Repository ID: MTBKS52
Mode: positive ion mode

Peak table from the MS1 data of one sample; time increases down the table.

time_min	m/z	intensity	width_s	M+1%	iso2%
17.56	624.642	5.6e1	13	-	-
17.56	609.614	4.6e1	10	-	-
17.56	688.668	4.3e1	16	-	-
17.56	651.669	3.8e1	4	-	-
17.56	182.191	3.4e1	12	-	-
17.56	537.507	3.2e1	5	-	-
17.56	545.476	2.0e1	6	-	-
17.56	504.451	1.6e1	3	-	-
17.56	590.560	5.0e1	5	-	-
17.56	215.129	3.3e1	10	-	-
17.56	567.575	3.1e1	5	-	-
17.56	635.629	3.1e1	5	-	-
17.56	587.528	2.7e1	4	-	-
17.56	601.540	2.4e1	6	-	-
17.56	487.374	2.1e1	3	-	-
17.56	696.665	2.1e1	5	-	-
17.56	506.463	2.1e1	4	-	-
17.57	622.627	7.8e1	47	-	-
17.57	644.618	4.7e1	6	-	-
17.57	229.144	3.6e1	9	-	-
17.57	628.572	2.7e1	2	-	-
17.57	677.669	2.3e1	3	-	-
17.57	659.632	2.2e1	4	-	-
17.57	197.974	1.9e1	11	-	-
17.58	546.504	3.1e1	8	-	-
17.58	556.584	2.7e1	6	-	-
17.58	539.532	2.3e1	4	-	-
17.59	783.194	3.7e1	3	-	-
17.59	186.150	3.7e1	8	-	-
17.59	563.535	2.8e1	10	-	-
17.59	617.585	2.1e1	7	-	-
17.59	462.844	1.9e1	4	-	-
17.60	470.106	6.3e1	3	-	-
17.60	102.129	3.8e1	15	-	-
17.60	649.640	3.2e1	6	-	-
17.60	600.553	3.1e1	7	-	-
17.60	534.506	3.1e1	13	-	-
17.60	326.881	2.9e1	8	-	-
17.60	575.539	2.2e1	12	-	-
17.60	726.681	1.9e1	11	-	-
17.60	535.500	1.9e1	6	-	-
17.60	442.306	1.8e1	6	-	-
17.61	630.601	3.8e1	8	-	-
17.61	682.644	2.4e1	4	-	-
17.61	197.978	2.4e1	5	-	-
17.61	718.715	2.3e1	10	-	-
17.61	598.635	1.9e1	5	-	-
17.61	457.319	1.9e1	6	-	-
17.61	528.547	1.8e1	6	-	-
17.61	773.804	1.7e1	5	-	-
17.61	636.644	7.1e1	13	-	-
17.61	574.528	3.2e1	5	-	-
17.61	462.853	2.4e1	8	-	-
17.61	549.515	2.4e1	5	-	-
17.61	512.516	2.2e1	7	-	-
17.62	469.930	7.4e1	5	-	-
17.62	602.569	4.5e1	5	-	-
17.62	359.242	2.0e1	7	-	-
17.63	823.520	2.6e1	3	-	-
17.63	657.612	2.0e1	5	-	-
17.63	732.739	1.8e1	5	-	-
17.63	684.648	1.8e1	5	-	-
17.64	637.644	3.5e1	4	-	-
17.64	771.867	2.7e1	5	-	-
17.65	592.587	5.9e1	4	-	-
17.65	734.804	5.7e1	6	-	-
17.65	1081.812	3.9e1	11	-	-
17.65	431.922	2.6e1	3	-	-
17.65	700.667	2.2e1	4	-	-
17.65	598.835	2.1e1	4	-	-
17.65	902.708	1.8e1	5	-	-
17.65	499.898	1.7e1	3	-	-
17.66	877.856	6.2e1	11	-	-
17.66	648.648	5.8e1	5	-	-
17.66	673.888	5.7e1	11	-	-
17.66	870.791	4.8e1	5	-	-
17.66	1222.760	3.2e1	10	-	-
17.66	530.842	2.7e1	9	-	-
17.66	1285.796	2.6e1	4	-	-
17.66	907.827	2.4e1	3	-	-
17.66	635.874	2.3e1	6	-	-
17.67	401.937	5.3e1	12	-	-
17.67	938.768	5.3e1	9	-	-
17.67	1346.703	4.1e1	8	-	-
17.67	1382.747	3.4e1	9	-	-
17.67	841.805	3.1e1	6	-	-
17.67	803.796	2.3e1	5	-	-
17.67	1008.793	2.0e1	6	-	-
17.67	1110.792	7.5e1	10	31	-
17.67	605.902	6.3e1	12	-	-
17.67	822.538	5.4e1	5	-	-
17.67	945.852	5.3e1	6	-	-
17.67	1314.767	4.4e1	9	-	-
17.67	672.635	4.2e1	9	-	-
17.67	413.277	3.0e1	5	-	-
17.67	1450.748	2.8e1	4	-	-
17.67	661.644	2.8e1	5	-	-
17.67	1075.783	1.7e1	3	-	-
17.68	809.867	6.7e1	9	-	-
17.68	1246.771	6.2e1	8	30	-
17.68	580.582	5.5e1	7	49	-
17.68	1021.658	5.2e1	10	-	-
17.68	1210.725	4.8e1	9	-	-
17.68	1221.751	3.5e1	7	-	-
17.68	680.702	3.0e1	6	-	-
17.68	1149.806	3.0e1	6	-	-
17.68	1076.785	2.6e1	4	-	-
17.68	786.830	2.5e1	8	-	-
17.68	294.936	2.3e1	5	-	-
17.68	446.889	2.0e1	7	-	-
17.68	1247.753	1.9e1	5	-	-
17.68	864.762	1.6e1	3	-	-
17.69	802.799	7.3e1	11	-	-
17.69	1314.745	5.8e1	4	-	-
17.69	537.912	5.6e1	12	-	-
17.69	1013.821	4.7e1	10	-	-
17.69	674.658	4.1e1	11	-	-
17.69	1217.791	3.7e1	3	-	-
17.69	1181.735	2.5e1	6	-	-
17.69	597.619	2.5e1	3	-	-
17.69	1317.719	2.3e1	2	-	-
17.69	705.709	2.2e1	4	-	-
17.69	589.545	2.1e1	5	-	-
17.69	854.816	1.8e1	8	-	-
17.70	1074.730	4.5e1	5	-	-
17.70	616.568	3.6e1	5	61	-
17.70	672.642	2.9e1	7	-	-
17.70	567.889	2.7e1	4	-	-
17.70	1518.725	2.7e1	4	-	-
17.70	572.514	2.5e1	7	-	-
17.70	599.529	1.9e1	4	-	-
17.71	634.625	7.6e1	8	-	-
17.71	741.875	6.9e1	11	-	-
17.71	578.562	6.0e1	10	52	-
17.71	1421.806	4.1e1	4	-	-
17.71	1278.700	3.2e1	6	-	-
17.71	628.580	3.1e1	7	-	-
17.71	1285.772	2.7e1	6	-	-
17.71	532.480	2.4e1	14	-	-
17.71	499.914	1.8e1	2	-	-
17.72	610.630	5.5e1	9	-	-
17.72	652.664	4.2e1	6	-	-
17.72	1222.733	3.0e1	5	-	-
17.72	229.145	2.7e1	4	-	-
17.72	645.609	2.6e1	8	-	-
17.72	1353.777	2.6e1	5	-	-
17.72	1489.751	2.1e1	5	-	-
17.72	734.791	5.6e1	6	39	-
17.72	1006.760	4.8e1	12	40	-
17.72	678.687	4.5e1	14	-	-
17.72	945.834	4.3e1	9	-	-
17.72	690.685	3.1e1	3	-	-
17.72	537.528	2.3e1	4	-	-
17.72	496.490	2.3e1	8	-	-
17.72	326.877	2.3e1	5	-	-
17.72	780.885	2.2e1	5	-	-
17.72	1159.736	1.9e1	3	-	-
17.72	1686.673	1.8e1	3	-	-
17.73	469.924	8.1e1	8	-	-
17.73	564.545	6.1e1	11	-	-
17.73	1178.785	6.0e1	10	-	-
17.73	662.663	5.2e1	8	-	-
17.73	666.820	4.7e1	8	-	-
17.73	1013.839	4.2e1	5	-	-
17.73	609.612	3.7e1	5	-	-
17.73	841.797	2.4e1	5	-	-
17.73	508.935	2.3e1	5	-	-
17.73	1016.788	1.7e1	5	-	-
17.74	540.545	4.0e1	7	46	-
17.74	526.529	3.9e1	4	-	-
17.74	633.613	3.4e1	6	-	-
17.74	229.140	3.2e1	4	-	-
17.74	704.708	3.2e1	6	-	-
17.74	611.630	3.0e1	5	-	-
17.74	1045.772	2.7e1	6	-	-
17.74	670.635	2.5e1	7	-	-
17.74	1113.753	2.5e1	4	-	-
17.74	587.514	2.3e1	4	-	-
17.74	822.973	1.6e1	4	-	-
17.75	592.580	6.8e1	9	-	-
17.75	538.539	4.5e1	5	-	-
17.75	562.532	4.3e1	12	-	-
17.75	621.608	3.8e1	9	-	-
17.75	1074.760	3.5e1	3	-	-
17.75	692.708	2.7e1	3	-	-
17.75	631.597	2.6e1	8	-	-
17.75	1414.695	2.6e1	10	-	-
17.75	907.835	2.6e1	5	-	-
17.75	603.561	2.5e1	5	-	-
17.75	635.887	2.1e1	3	-	-
17.76	580.579	7.3e1	8	-	-
17.76	638.661	5.1e1	16	-	-
17.76	623.630	4.1e1	11	-	-
17.76	630.590	3.9e1	5	-	-
17.76	686.663	3.8e1	10	-	-
17.76	1142.734	3.2e1	3	-	-
17.76	551.539	2.7e1	4	-	-
17.76	573.508	2.7e1	5	-	-
17.76	549.519	2.6e1	4	-	-
17.76	547.492	2.3e1	5	-	-
17.76	509.488	1.7e1	5	-	-
17.77	608.611	8.1e1	11	-	-
17.77	568.577	5.5e1	4	-	-
17.77	401.941	5.0e1	2	-	-
17.77	690.692	4.6e1	3	-	-
17.77	644.611	4.5e1	8	-	-
17.77	524.519	3.8e1	6	-	-
17.77	702.692	3.6e1	3	-	-
17.77	621.619	3.4e1	5	-	-
17.77	560.513	3.4e1	3	-	-
17.77	663.664	3.2e1	4	-	-
17.77	909.794	3.1e1	4	-	-
17.77	625.640	3.0e1	10	-	-
17.77	512.506	2.6e1	6	-	-
17.77	542.566	2.6e1	8	-	-
17.77	773.811	2.4e1	6	-	-
17.77	1075.747	1.9e1	4	-	-
17.77	713.679	1.7e1	4	-	-
17.78	632.610	7.1e1	32	-	-
17.78	576.541	5.7e1	4	52	-
17.78	642.595	3.6e1	5	53	-
17.78	565.552	3.5e1	4	-	-
17.78	553.553	3.4e1	2	-	-
17.78	651.661	3.1e1	3	-	-
17.78	622.435	3.0e1	5	-	-
17.78	304.973	2.4e1	3	-	-
17.78	338.343	2.4e1	6	-	-
17.78	644.913	1.8e1	4	-	-
17.78	787.819	1.6e1	3	-	-
17.78	566.568	6.0e1	8	49	-
17.78	579.559	4.4e1	4	-	-
17.78	647.632	3.7e1	4	-	-
17.78	605.586	3.3e1	3	-	-
17.78	539.542	2.9e1	4	-	-
17.78	716.711	2.8e1	6	-	-
17.78	575.527	2.5e1	3	-	-
17.78	977.776	2.2e1	3	-	-
17.79	664.671	6.4e1	15	41	-
17.79	215.127	2.7e1	3	-	-
17.80	637.645	4.2e1	5	-	-
17.81	445.803	7.9e1	3	-	-
17.82	458.825	7.8e1	2	-	-
17.82	117.962	6.1e1	2	-	-
17.82	467.275	5.5e1	4	-	-
17.82	539.204	5.4e1	3	-	-
17.82	190.981	5.1e1	3	-	-
17.82	102.508	4.4e1	3	-	-
17.82	114.016	2.6e1	2	-	-
17.83	453.780	6.1e1	3	-	-
17.83	246.875	5.0e1	3	-	-
17.83	137.965	4.4e1	5	-	-
17.83	449.268	4.2e1	3	-	-
17.83	244.883	3.4e1	4	-	-
17.83	240.892	2.6e1	6	-	-
17.83	465.720	2.1e1	4	-	-
17.83	358.816	5.4e1	3	-	-
17.83	114.969	3.1e1	3	-	-
17.84	169.977	5.6e1	2	-	-
17.84	458.733	3.2e1	3	-	-
17.85	140.997	4.0e1	2	-	-
17.85	187.959	2.4e1	4	-	-
17.86	343.809	2.2e1	4	-	-
17.86	491.713	1.7e1	2	-	-
17.87	124.959	2.2e1	7	-	-
17.88	353.836	7.5e1	4	-	-
17.88	396.742	5.9e1	5	-	-
17.88	139.469	2.1e1	5	-	-
17.89	239.890	7.9e1	6	-	-
17.89	172.957	7.3e1	3	-	-
17.89	131.933	5.6e1	4	-	-
17.89	314.824	3.6e1	4	-	-
17.89	217.867	2.8e1	5	-	-
17.89	426.760	2.8e1	6	-	-
17.89	374.788	2.4e1	4	-	-
17.89	212.885	2.1e1	5	-	-
17.89	211.895	1.8e1	4	-	-
17.89	293.856	3.6e1	6	-	-
17.89	446.715	3.1e1	5	-	-
17.90	111.985	7.4e1	4	-	-
17.90	199.983	5.4e1	3	-	-
17.90	169.980	5.0e1	4	-	-
17.90	434.717	2.5e1	4	-	-
17.91	169.977	7.2e1	5	-	-
17.91	112.963	5.1e1	7	-	-
17.91	420.790	4.1e1	4	-	-
17.91	145.933	4.0e1	5	-	-
17.91	301.883	3.4e1	6	-	-
17.92	159.968	6.4e1	27	-	-
17.92	110.520	3.3e1	11	-	-
17.92	494.817	2.6e1	3	-	-
17.92	153.000	2.2e1	4	-	-
17.92	127.968	2.2e1	3	-	-
17.92	271.886	2.0e1	3	-	-
17.93	275.887	4.9e1	7	-	-
17.93	408.787	3.7e1	4	-	-
17.94	156.968	4.8e1	11	-	-
17.94	126.965	3.6e1	8	-	-
17.94	165.988	3.3e1	4	-	-
17.95	350.866	2.8e1	4	-	-
17.95	309.845	2.3e1	6	-	-
17.96	235.948	2.1e1	8	-	-
17.96	172.953	1.9e1	3	-	-
17.97	115.967	3.7e1	20	-	-
17.97	144.986	3.1e1	7	-	-
17.97	455.774	3.1e1	3	-	-
17.97	249.393	1.9e1	2	-	-
17.98	171.993	6.2e1	17	-	-
17.98	112.960	5.2e1	14	-	-
17.98	414.749	4.2e1	4	-	-
17.98	236.946	3.3e1	4	-	-
17.98	306.876	2.2e1	3	-	-
17.98	145.980	1.7e1	5	-	-
17.99	147.969	6.4e1	11	-	-
17.99	185.963	5.1e1	11	-	-
17.99	210.925	4.8e1	4	-	-
17.99	338.847	4.6e1	17	-	-
17.99	131.972	2.3e1	13	-	-
18.00	385.825	5.8e1	12	-	-
18.00	131.968	2.9e1	6	-	-
18.00	117.936	2.3e1	10	-	-
18.00	185.920	1.9e1	16	-	-
18.01	156.971	3.9e1	8	-	-
18.01	133.972	2.0e1	12	-	-
18.01	503.757	1.8e1	8	-	-
18.01	249.384	1.6e1	4	-	-
18.02	149.956	2.9e1	7	-	-
18.02	125.470	2.6e1	8	-	-
18.03	249.389	1.8e1	6	-	-
18.04	223.914	2.3e1	11	-	-
18.04	144.982	2.3e1	7	-	-
18.04	187.959	1.9e1	6	-	-
18.04	256.892	1.6e1	5	-	-
18.05	334.874	6.7e1	18	-	-
18.05	305.869	4.0e1	9	-	-
18.05	275.890	3.6e1	9	-	-
18.05	455.770	2.6e1	3	-	-
18.05	183.989	1.8e1	3	-	-
18.06	210.926	3.7e1	5	-	-
18.07	223.909	2.7e1	13	-	-
18.07	110.517	2.1e1	4	-	-
18.07	387.827	1.8e1	4	-	-
18.08	310.853	4.2e1	7	-	-
18.08	363.792	2.3e1	5	-	-
18.09	414.751	4.7e1	4	-	-
18.11	165.449	3.8e1	20	-	-
18.12	144.935	1.9e1	6	-	-
18.13	338.842	4.4e1	13	-	-
18.13	143.962	3.9e1	3	-	-
18.13	169.981	2.4e1	6	-	-
18.13	112.015	2.0e1	8	-	-
18.16	414.744	4.3e1	5	-	-
18.16	256.891	1.7e1	3	-	-
18.16	186.959	6.5e1	24	-	-
18.16	310.848	4.1e1	10	-	-
18.17	263.864	2.9e1	15	-	-
18.17	241.888	2.5e1	6	-	-
18.18	490.734	1.8e1	3	-	-
18.19	408.787	3.4e1	18	-	-
18.20	244.870	2.1e1	8	-	-
18.21	142.962	7.1e1	24	-	-
18.21	111.972	6.0e1	11	-	-
18.21	363.788	3.0e1	13	-	-
18.22	263.872	3.0e1	4	-	-
18.22	184.982	2.0e1	5	-	-
18.22	304.895	1.7e1	6	-	-
18.25	244.876	1.7e1	6	-	-
18.26	410.788	2.3e1	5	-	-
18.26	140.957	1.9e1	5	-	-
18.29	143.961	4.6e1	10	-	-
18.32	145.932	2.9e1	21	-	-
18.32	414.747	2.7e1	12	-	-
18.35	117.935	2.3e1	14	-	-
18.37	338.846	3.5e1	11	-	-
18.38	111.970	2.6e1	3	-	-
18.38	234.953	1.8e1	4	-	-
18.41	182.979	3.9e1	4	-	-
18.41	145.931	3.2e1	4	-	-
18.42	263.872	3.5e1	3	-	-
18.44	275.892	1.8e1	9	-	-
18.45	186.962	4.4e1	5	-	-
18.45	111.973	2.4e1	9	-	-
18.49	338.850	1.9e1	5	-	-
18.51	258.883	4.4e1	7	-	-
18.51	163.946	1.6e1	7	-	-
18.52	139.967	3.7e1	4	-	-
18.52	408.788	2.4e1	7	-	-
18.54	258.887	4.6e1	4	-	-
18.54	182.983	2.9e1	4	-	-
18.54	146.938	2.6e1	16	-	-
18.57	135.946	2.7e1	8	-	-
18.57	338.843	1.7e1	3	-	-
18.61	143.961	4.6e1	30	-	-
18.61	186.962	3.8e1	6	-	-
18.61	114.964	2.1e1	4	-	-
18.62	193.926	3.0e1	4	-	-
18.62	408.787	2.1e1	6	-	-
18.63	241.884	1.7e1	7	-	-
18.65	146.943	2.3e1	10	-	-
18.65	145.934	5.3e1	18	-	-
18.65	117.937	4.2e1	24	-	-
